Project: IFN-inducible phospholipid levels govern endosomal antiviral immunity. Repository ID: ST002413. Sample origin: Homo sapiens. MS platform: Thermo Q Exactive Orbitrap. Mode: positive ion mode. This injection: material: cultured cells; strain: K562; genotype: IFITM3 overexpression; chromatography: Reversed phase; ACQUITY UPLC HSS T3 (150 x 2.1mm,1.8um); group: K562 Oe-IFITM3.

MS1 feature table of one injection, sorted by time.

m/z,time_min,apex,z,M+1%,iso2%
343.1316,3.91,1.2e4,-,-,-
247.0040,3.91,1.0e4,-,-,-
300.9739,3.91,7.2e3,-,-,-
259.9610,3.91,6.5e3,-,-,-
185.0858,3.91,5.9e3,-,-,-
221.1174,3.94,7.5e3,-,-,-
372.3192,3.94,7.3e3,-,-,-
278.9919,3.94,6.1e3,-,-,-
466.1756,3.94,5.8e3,-,-,-
142.9482,3.97,4.4e4,-,-,-
421.3358,3.97,7.9e3,-,-,-
132.1811,3.97,5.7e3,-,-,-
281.9426,4.00,8.7e3,-,-,-
141.0916,4.00,7.1e3,-,-,-
126.0912,4.00,6.0e3,-,-,-
568.3871,4.00,1.0e4,-,-,-
240.9162,4.03,6.9e3,-,-,-
239.9778,4.03,6.9e3,-,-,-
183.0982,4.03,5.8e3,-,-,-
155.1489,4.06,1.7e4,-,-,-
646.4737,4.06,1.0e4,-,-,-
418.4005,4.06,8.1e3,-,-,-
169.1775,4.06,7.9e3,-,-,-
312.2533,4.06,7.9e3,-,-,-
314.2692,4.06,7.1e3,-,-,-
387.1802,4.06,6.5e3,-,-,-
217.0500,4.06,5.7e3,-,-,-
189.1387,4.09,6.2e3,-,-,-
602.4477,4.10,1.5e4,-,-,-
237.9901,4.10,8.5e3,-,-,-
590.3997,4.10,8.2e3,-,-,-
327.2015,4.10,6.3e3,-,-,-
155.1007,4.10,6.2e3,-,-,-
174.1491,4.12,1.1e4,-,-,-
164.9302,4.13,7.0e4,-,-,-
546.3737,4.13,9.9e3,-,-,-
515.0075,4.13,7.4e3,-,-,-
152.1436,4.13,7.1e3,-,-,-
235.2015,4.13,6.3e3,-,-,-
236.2356,4.13,6.2e3,-,-,-
169.1641,4.15,9.0e3,-,-,-
496.9002,4.15,6.8e3,-,-,-
183.1131,4.15,6.0e3,-,-,-
290.2691,4.16,4.0e4,1,18,-
558.4216,4.16,2.0e4,1,28,-
327.0782,4.16,1.6e4,-,-,-
297.0560,4.16,8.7e3,-,-,-
227.1755,4.16,5.8e3,-,-,-
221.1538,4.18,6.0e3,-,-,-
202.0004,4.18,5.7e3,-,-,-
299.9156,4.18,5.7e3,-,-,-
400.3506,4.19,6.0e3,-,-,-
514.3955,4.22,2.2e4,1,27,-
291.2432,4.22,1.1e4,-,-,-
309.2060,4.22,7.6e3,-,-,-
524.3611,4.25,8.5e3,-,-,-
421.3356,4.25,6.6e3,-,-,-
141.0916,4.27,7.3e3,-,-,-
470.3692,4.28,2.7e4,1,26,-
480.3348,4.28,7.8e3,-,-,-
236.2355,4.28,6.6e3,-,-,-
165.1388,4.28,5.9e3,-,-,-
178.0501,4.28,5.8e3,-,-,-
141.1329,4.30,1.3e4,-,-,-
171.1766,4.30,7.9e3,-,-,-
271.2745,4.30,7.1e3,-,-,-
516.2083,4.30,6.7e3,-,-,-
400.3507,4.30,6.0e3,-,-,-
305.1572,4.30,5.9e3,-,-,-
362.9573,4.31,7.2e3,-,-,-
156.0092,4.31,6.1e3,-,-,-
139.0503,4.31,5.8e3,-,-,-
155.2082,4.33,6.2e3,-,-,-
267.2319,4.34,1.1e4,-,-,-
126.0915,4.34,7.3e3,-,-,-
306.2041,4.34,5.8e3,-,-,-
132.1220,4.34,5.7e3,-,-,-
275.2583,4.36,3.6e4,-,-,-
355.2150,4.36,3.2e4,-,-,-
426.3427,4.36,2.5e4,1,19,-
471.3214,4.36,1.4e4,-,-,-
221.1175,4.36,8.8e3,-,-,-
292.2847,4.37,3.2e4,-,-,-
372.2415,4.37,2.8e4,-,-,-
155.1479,4.37,1.9e4,-,-,-
141.1332,4.37,1.3e4,-,-,-
155.1069,4.37,8.6e3,-,-,-
207.1382,4.37,6.4e3,-,-,-
142.0864,4.37,5.8e3,-,-,-
171.1017,4.39,6.0e3,-,-,-
526.2778,4.40,1.1e4,-,-,-
177.1388,4.40,6.9e3,-,-,-
136.0216,4.40,6.7e3,-,-,-
270.3156,4.42,6.4e4,1,21,-
164.1436,4.42,6.8e3,-,-,-
421.3353,4.42,6.4e3,-,-,-
416.2677,4.43,6.7e4,-,-,-
319.2845,4.43,6.0e4,-,-,-
336.3109,4.43,5.9e4,-,-,-
382.3165,4.43,2.2e4,-,-,-
